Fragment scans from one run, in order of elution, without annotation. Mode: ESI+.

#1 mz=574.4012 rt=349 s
431.2872 13
487.3522 35
488.4688 17
511.1610 15
513.9733 21
537.6703 12
555.4558 70
556.4243 100
557.4042 55
565.4968 17

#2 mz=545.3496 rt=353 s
172.1832 24
281.3385 27
357.2466 18
369.4402 17
485.0087 37
487.4055 16
503.4554 34
509.3824 18
526.4166 22
527.3325 100

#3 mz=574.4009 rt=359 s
321.6628 17
431.1905 31
481.1404 29
487.2596 100
488.2971 27
515.1601 19
555.4751 23
556.4295 62
557.4594 40
564.9828 17

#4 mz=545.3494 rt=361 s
149.0792 11
184.0772 51
185.1694 9
433.2551 11
485.1696 11
491.5344 13
499.1322 22
508.0679 15
526.3227 89
527.3012 100

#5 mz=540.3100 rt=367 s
104.1070 39
146.9820 6
335.2585 2
481.2330 100
540.3076 18

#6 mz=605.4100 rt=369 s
278.8647 5
306.9344 3
507.2466 5
525.0470 3
545.2384 5
546.2902 18
547.2632 100
569.3397 5
587.1702 25
588.2570 9

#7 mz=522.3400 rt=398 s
104.1069 4
184.0734 100
185.0770 39
186.0778 25
457.4058 3
458.4075 9
468.3914 5
486.4019 5
504.3341 3
504.4131 4

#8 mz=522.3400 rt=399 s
184.0194 82
185.0104 34
186.0299 20
457.3771 7
458.4214 5
467.3512 6
485.3736 12
486.3825 10
503.3387 33
504.3086 100

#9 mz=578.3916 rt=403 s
371.3560 6
464.5583 3
519.5171 8
520.3597 100
523.3660 4
541.5233 7
542.5558 4
559.4016 50
560.4424 66
561.3608 10

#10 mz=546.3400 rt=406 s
104.1068 43
105.1101 12
124.9997 2
184.0733 100
185.0769 34
186.0777 20
527.3320 3
528.3350 9
546.3459 16

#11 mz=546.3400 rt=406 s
183.9749 38
184.9992 13
185.9904 4
526.2604 3
527.2732 100
528.2538 92
529.2637 16

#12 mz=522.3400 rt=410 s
104.1068 44
105.1101 14
184.0733 100
185.0769 38
186.0776 24
339.2794 3
504.3351 12
522.3456 28

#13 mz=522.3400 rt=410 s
184.0264 24
185.0287 12
186.0364 6
502.3033 4
503.2970 34
504.3186 100

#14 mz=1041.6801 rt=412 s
502.3456 12
503.3405 16
504.3387 6
520.3539 79
521.3552 100
522.3272 41
535.3455 6
623.4130 16
624.4384 29
625.4473 14

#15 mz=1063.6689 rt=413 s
104.1068 66
124.9998 4
184.0734 100
483.2481 10
484.2521 12
485.2545 7
502.3298 8
520.3401 40
526.3294 8
544.3398 40

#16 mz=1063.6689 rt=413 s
502.2627 14
520.2629 76
526.3211 12
534.3292 5
542.2682 14
543.3027 21
544.2542 100
558.2886 6
623.3344 20
647.3795 23

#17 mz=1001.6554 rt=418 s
104.1069 62
124.9999 3
184.0735 100
258.1104 3
464.3135 8
482.3246 60
502.3296 11
520.3404 60

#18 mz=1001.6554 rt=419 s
464.2314 13
482.2789 82
496.3716 4
502.2617 16
520.2711 100
534.3542 5
585.3425 20
623.3299 26

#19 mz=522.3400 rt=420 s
104.1068 47
105.1102 16
184.0733 100
185.0770 40
186.0777 27
461.2028 3
504.3346 11
522.3461 29

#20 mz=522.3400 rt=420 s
184.0549 18
185.0679 8
186.0721 5
502.3604 5
503.3766 15
504.3596 100

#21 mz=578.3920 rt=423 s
147.0107 9
165.0741 10
210.9818 5
279.1813 8
355.1550 4
520.2697 100
541.4151 9
542.4277 8
559.4056 50
560.4973 32

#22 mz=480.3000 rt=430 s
104.0075 3
337.2539 7
338.3246 6
339.2533 19
419.3540 2
460.3628 4
461.3545 11
462.2713 100
463.3897 4

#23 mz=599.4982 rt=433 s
184.1325 8
375.1601 10
470.1833 100
525.6003 9
526.3014 52
539.3708 8
541.4645 10
580.3468 10
581.4077 47
582.4904 22

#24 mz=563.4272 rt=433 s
247.1670 11
283.1880 5
339.2505 100
563.4281 37

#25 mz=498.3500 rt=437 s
104.1068 4
184.0733 100
185.0769 40
186.0776 31
480.3340 3
498.3440 4

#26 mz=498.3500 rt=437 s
183.9814 93
185.0045 40
185.9901 26
478.2849 5
479.3006 42
480.2835 100

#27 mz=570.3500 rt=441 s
104.1069 52
124.9999 2
133.0861 3
184.0734 100
258.1101 2
510.2675 11
511.2697 7
552.3452 9
570.3555 17

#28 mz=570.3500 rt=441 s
184.0153 19
371.1947 6
510.2486 10
511.3322 5
552.3093 100
553.3745 18

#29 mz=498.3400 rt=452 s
104.1068 41
105.1102 13
184.0733 100
185.0770 36
186.0777 24
315.2802 2
479.3313 3
480.3349 8
498.3455 14

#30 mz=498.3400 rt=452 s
104.0776 9
105.0858 3
184.0404 29
185.0423 10
186.0371 3
479.3635 100
480.3341 44

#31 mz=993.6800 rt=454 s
478.3088 13
479.3154 16
480.3972 9
496.3425 73
497.3421 100
498.3076 58
511.3671 7
599.4489 16
600.4138 30
601.4158 22

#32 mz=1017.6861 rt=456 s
104.1069 15
124.9998 3
184.0734 100
478.3298 5
496.3402 26
522.3558 7

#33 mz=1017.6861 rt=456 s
478.2724 17
496.2759 100
504.2908 13
510.3062 8
522.2566 95
536.2999 5
625.3641 31
679.3047 5
958.5823 2

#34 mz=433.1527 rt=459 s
215.1010 11
222.9987 8
243.2293 2
244.9701 9
271.2430 8
279.0430 33
320.9828 27
335.1114 75
377.0242 100
415.3315 5

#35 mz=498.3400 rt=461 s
104.1068 46
105.1102 14
184.0734 100
185.0770 40
186.0777 30
315.2809 5
480.3344 8
498.3456 19

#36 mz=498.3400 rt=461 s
104.0312 6
105.0343 3
184.0194 27
185.0173 12
186.0387 7
478.3261 5
479.3424 44
480.3219 100

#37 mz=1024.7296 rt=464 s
104.1069 57
124.9998 3
184.0734 100
258.1103 3
478.3298 9
496.3403 54
511.3888 10
529.3994 54

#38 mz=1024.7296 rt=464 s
478.2703 14
496.2846 87
510.3214 6
511.3333 16
529.2949 100
543.3551 6
599.3772 22
632.3755 24
965.5870 3

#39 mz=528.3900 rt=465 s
104.1068 52
184.0733 100
423.2687 2
510.3823 16
510.8316 3
528.3957 52

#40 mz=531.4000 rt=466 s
104.1069 49
105.1102 15
184.0734 100
185.0771 37
186.0778 25
513.3950 18
531.4050 89

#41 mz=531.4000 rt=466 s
184.0488 26
185.1009 10
186.0767 6
511.4315 5
512.4085 52
513.3917 100

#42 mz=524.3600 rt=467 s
184.0265 29
185.0158 12
186.0233 6
504.4019 4
505.3643 67
506.3337 100

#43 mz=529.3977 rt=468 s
184.0532 26
185.1288 6
511.4394 26
512.4108 100

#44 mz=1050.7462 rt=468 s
104.1069 57
124.9998 3
184.0734 100
258.1102 3
504.3453 9
511.3890 10
522.3560 52
529.3994 51

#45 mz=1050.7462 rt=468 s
504.2901 15
511.3431 15
522.2974 100
523.2408 2
528.4061 5
529.3301 97
536.3295 6
543.3619 6
625.3817 25
632.4093 24

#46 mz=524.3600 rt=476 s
184.0264 20
185.0442 7
186.0459 5
469.0922 42
493.4759 3
504.3650 4
505.3555 22
506.3288 100

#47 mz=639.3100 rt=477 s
338.0280 3
393.0872 4
394.0898 8
395.0916 7
471.1226 3
526.1849 12
527.1864 28
582.2459 20
583.2487 100
639.3118 17

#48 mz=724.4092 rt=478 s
544.3710 11
545.6342 13
621.2006 14
637.2529 64
638.1765 100
664.6211 10
665.3112 11
666.3286 11
706.4596 52
707.4724 32

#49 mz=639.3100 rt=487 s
337.0245 3
338.0278 3
393.0864 4
394.0896 7
395.0914 7
526.1840 13
527.1862 29
582.2459 21
583.2487 100
639.3121 16

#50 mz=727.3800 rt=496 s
182.9688 4
272.1560 4
281.3019 4
369.1831 14
415.2083 4
608.3201 5
613.2685 37
669.3312 100
718.4769 4
727.3892 26

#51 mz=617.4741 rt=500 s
335.1671 4
337.2166 100
338.1836 2
339.2095 49
433.1720 3
532.2964 45
598.4790 2
599.4216 8

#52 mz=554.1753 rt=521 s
313.2502 28
371.0656 97
469.0632 19
493.3194 23
494.4166 20
495.2495 20
496.3049 20
535.4733 60
536.3525 67
537.3403 100

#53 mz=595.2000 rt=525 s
317.2443 2
393.2353 5
405.2880 7
463.3400 3
481.3721 3
523.4301 2
559.3766 23
576.5127 10
577.3950 100

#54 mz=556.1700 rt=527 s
133.0862 100
144.1416 76
161.9278 72
237.1327 71
257.8229 78
262.8085 74
314.7352 79
412.8463 78
497.3051 80
554.5861 73

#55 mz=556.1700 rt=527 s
371.2408 30
373.0941 14
496.5127 13
497.4059 14
520.5192 14
521.3889 23
537.5154 68
538.3956 57
539.3855 100
547.3948 14

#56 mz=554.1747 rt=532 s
296.1320 70
297.2062 51
313.2327 44
494.2189 45
496.2792 38
518.4603 27
519.4123 33
535.3978 56
536.4611 95
537.4565 100

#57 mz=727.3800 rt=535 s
471.2275 24
629.2020 64
642.2946 52
667.3541 75
669.4437 50
683.3001 16
691.2881 19
709.5092 51
710.3873 22
727.3761 100

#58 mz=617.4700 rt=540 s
335.1407 3
337.2119 78
338.2265 4
339.3128 34
441.2978 2
557.4258 3
598.5020 3
599.4462 12
600.4620 3
617.4638 100

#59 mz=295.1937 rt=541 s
123.0768 7
171.1379 7
180.9148 11
211.1237 6
235.1912 11
245.2678 23
259.3170 8
263.2305 80
277.2310 100
278.2172 9

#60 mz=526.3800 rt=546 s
104.1069 39
105.1102 13
184.0735 100
185.0770 35
186.0778 24
507.3641 3
508.3668 11
526.3770 26

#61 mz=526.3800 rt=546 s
184.0046 25
184.9844 8
185.9731 2
507.3247 100
508.2522 39

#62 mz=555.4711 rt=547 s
497.2887 29
503.3613 25
509.3702 11
519.3589 12
524.6086 10
525.3818 33
537.3503 100
538.3846 69
546.6249 27
547.3759 28

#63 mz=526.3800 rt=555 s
104.1068 46
105.1101 15
184.0733 100
185.0769 40
186.0777 27
343.3106 3
508.3661 14
526.3770 33

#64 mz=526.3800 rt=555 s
184.0205 20
184.9955 9
186.0104 5
506.3707 4
507.3524 24
508.3402 100

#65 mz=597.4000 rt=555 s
163.1119 2
219.1743 100

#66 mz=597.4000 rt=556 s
203.1678 2
219.1099 100
524.1680 5
578.7488 2
579.4910 12
580.3662 9

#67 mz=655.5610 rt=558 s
373.1240 18
374.1067 11
375.1150 62
439.1221 16
444.3461 18
524.2621 100
597.3459 16
599.1794 12
637.3632 28
638.3420 58

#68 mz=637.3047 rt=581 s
337.0053 23
355.2203 5
363.1151 4
393.0268 66
413.0369 10
449.1278 7
469.0454 15
525.1321 26
581.2198 100
619.4852 5

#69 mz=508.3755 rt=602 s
104.0746 10
124.9985 12
181.0268 27
240.0482 48
283.1264 9
448.4893 12
449.3102 17
490.4903 44
491.3854 13
508.3815 100

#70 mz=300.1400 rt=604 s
152.1056 9
230.1938 26
240.0765 32
241.2229 28
245.0920 11
254.2777 26
257.1646 12
265.2251 18
282.1179 41
283.2331 100

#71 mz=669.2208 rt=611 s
357.2440 47
571.4218 49
584.1364 100
609.4514 65
610.9271 38
613.4016 45
633.4761 80
650.7227 70
651.4802 67
652.3000 40

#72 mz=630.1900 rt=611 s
223.0166 39
224.9602 27
354.9699 31
357.0590 33
371.1404 58
372.1572 33
373.0316 100
447.1171 48
595.1752 66
612.3817 26

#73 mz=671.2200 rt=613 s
535.1871 38
573.3431 40
610.4273 52
611.3077 40
612.1498 40
613.2350 59
640.6841 39
652.5080 43
653.4487 100
654.6082 39

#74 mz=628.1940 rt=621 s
223.0170 41
355.1143 27
371.0912 100
415.3495 11
429.1917 6
445.1682 48
592.9896 39
609.8215 8
610.6614 22
611.5347 17

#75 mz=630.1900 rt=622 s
223.1889 22
373.1530 100
447.1479 25
504.0820 22
545.3036 25
569.3344 18
595.3224 28
611.5724 25
612.5008 47
613.4326 23

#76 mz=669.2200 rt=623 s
571.3900 56
581.4836 30
583.9485 64
609.2656 52
610.2105 43
611.3170 31
650.7311 45
651.5248 100
659.6334 62
660.5390 40

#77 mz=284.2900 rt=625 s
89.0741 5
123.1001 5
178.1986 7
199.1024 8
224.2067 6
228.2418 5
248.0464 10
266.2087 39
267.1814 16
284.2895 100

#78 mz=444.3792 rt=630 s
185.1539 28
258.2934 26
294.8479 28
296.8634 100
300.1479 31
310.3099 46
311.2903 29
314.8766 48
322.8181 96
359.1424 48

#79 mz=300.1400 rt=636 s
112.1142 14
125.1250 8
174.0793 5
237.1127 9
241.1277 7
249.2637 11
256.1232 9
264.3093 30
283.2991 100
283.9579 14

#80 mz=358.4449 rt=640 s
113.0092 13
228.0052 13
269.1328 27
272.1866 13
283.8218 15
298.2427 35
315.1478 18
318.7688 14
340.2104 100
341.0136 23

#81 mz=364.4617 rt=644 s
195.1557 15
203.2166 19
251.1557 13
285.0566 14
304.2227 25
307.0070 13
308.2433 11
318.2754 10
346.3029 97
347.3769 100

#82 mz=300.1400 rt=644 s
123.1189 15
197.0734 11
210.0701 8
212.1070 17
225.1776 7
240.2237 11
265.1089 15
282.3302 40
283.1941 100
284.2569 10

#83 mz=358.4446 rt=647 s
191.1670 26
270.2848 20
271.1140 30
283.3514 20
284.2217 37
298.3155 33
299.2008 24
300.2591 49
340.2219 100
341.3377 77

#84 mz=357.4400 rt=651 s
356.3521 1
356.4331 13
357.1472 25
357.3087 1
357.3512 1
357.3657 1
357.4393 100

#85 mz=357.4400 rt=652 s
245.2779 18
247.2856 26
265.1370 87
279.1725 14
283.2450 61
296.2480 19
297.0366 34
312.3027 24
339.2884 100
340.2821 13

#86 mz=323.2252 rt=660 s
209.1839 15
235.2033 14
262.3107 21
265.2159 16
280.9749 13
287.1862 13
291.1602 12
304.2246 16
305.2505 100
306.3485 17

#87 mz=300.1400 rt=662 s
200.1192 24
222.1276 23
238.0612 38
240.0818 31
243.1747 15
254.2040 24
259.2602 15
282.1560 81
283.0744 100
283.7227 35

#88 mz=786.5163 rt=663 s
183.9390 65
688.2933 27
701.2202 100
705.3458 66
726.4485 31
728.3632 31
729.4366 25
767.9585 61
768.6247 57
769.5365 34

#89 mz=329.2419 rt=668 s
98.9840 7
164.9218 5
215.0703 6
216.0736 12
226.8860 40
255.1209 7
268.2636 79
283.2637 13
284.2664 4
329.2430 100

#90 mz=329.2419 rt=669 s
137.0504 3
196.9897 3
251.0667 9
252.9269 23
255.2333 10
268.2438 100
269.2813 6
283.1821 7
311.2534 18
312.3701 4

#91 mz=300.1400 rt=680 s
204.9145 9
226.0271 19
241.0901 21
254.2594 9
255.2547 8
256.0223 9
259.0193 7
268.9926 7
282.2733 71
283.2100 100

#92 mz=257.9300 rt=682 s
129.1388 26
134.0205 21
169.0836 17
175.0063 24
187.2206 26
212.1791 27
215.0877 18
226.1349 25
230.0064 30
240.2571 100

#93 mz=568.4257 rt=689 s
197.0707 2
209.0690 2
337.2210 2
338.1734 39
429.2483 4
430.3048 11
458.2616 3
476.2629 100
550.3284 7
551.3723 4

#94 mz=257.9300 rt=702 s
131.0941 10
145.1259 12
171.1774 9
184.1276 8
213.2200 9
215.1385 29
222.1863 9
223.2802 18
239.2606 27
241.1531 100

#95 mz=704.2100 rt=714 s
133.0862 6
184.0740 17
223.0640 5
285.0085 5
341.0192 6
343.0186 6
355.0709 14
356.0743 7
357.0665 20
619.4008 100

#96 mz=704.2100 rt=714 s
357.1825 36
371.0721 44
373.1047 37
429.0557 26
431.0466 77
445.0813 48
446.1177 32
447.0768 97
619.3795 73
669.1190 100

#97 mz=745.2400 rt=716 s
184.0809 18
369.3018 14
477.5058 12
513.3497 14
625.3881 49
660.3990 21
663.6105 17
685.5181 44
726.6507 36
727.5246 100

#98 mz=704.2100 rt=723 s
357.0107 22
372.0871 25
373.0237 32
429.0573 27
431.0080 79
445.0202 35
446.0607 26
447.0753 88
619.3912 38
668.9868 100

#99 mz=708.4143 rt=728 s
184.0001 3
536.4658 3
576.7559 3
621.3582 100
622.4315 15
623.5123 3
629.3503 2
650.6967 2
689.5215 2
690.5758 20

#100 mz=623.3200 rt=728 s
147.1170 9
148.1205 5
244.9976 9
295.1094 4
377.0915 8
378.0952 8
433.1545 50
434.1575 73
435.1600 12
623.3173 100

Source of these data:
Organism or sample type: Homo sapiens
Instrument: LTQ Velos ETD
Study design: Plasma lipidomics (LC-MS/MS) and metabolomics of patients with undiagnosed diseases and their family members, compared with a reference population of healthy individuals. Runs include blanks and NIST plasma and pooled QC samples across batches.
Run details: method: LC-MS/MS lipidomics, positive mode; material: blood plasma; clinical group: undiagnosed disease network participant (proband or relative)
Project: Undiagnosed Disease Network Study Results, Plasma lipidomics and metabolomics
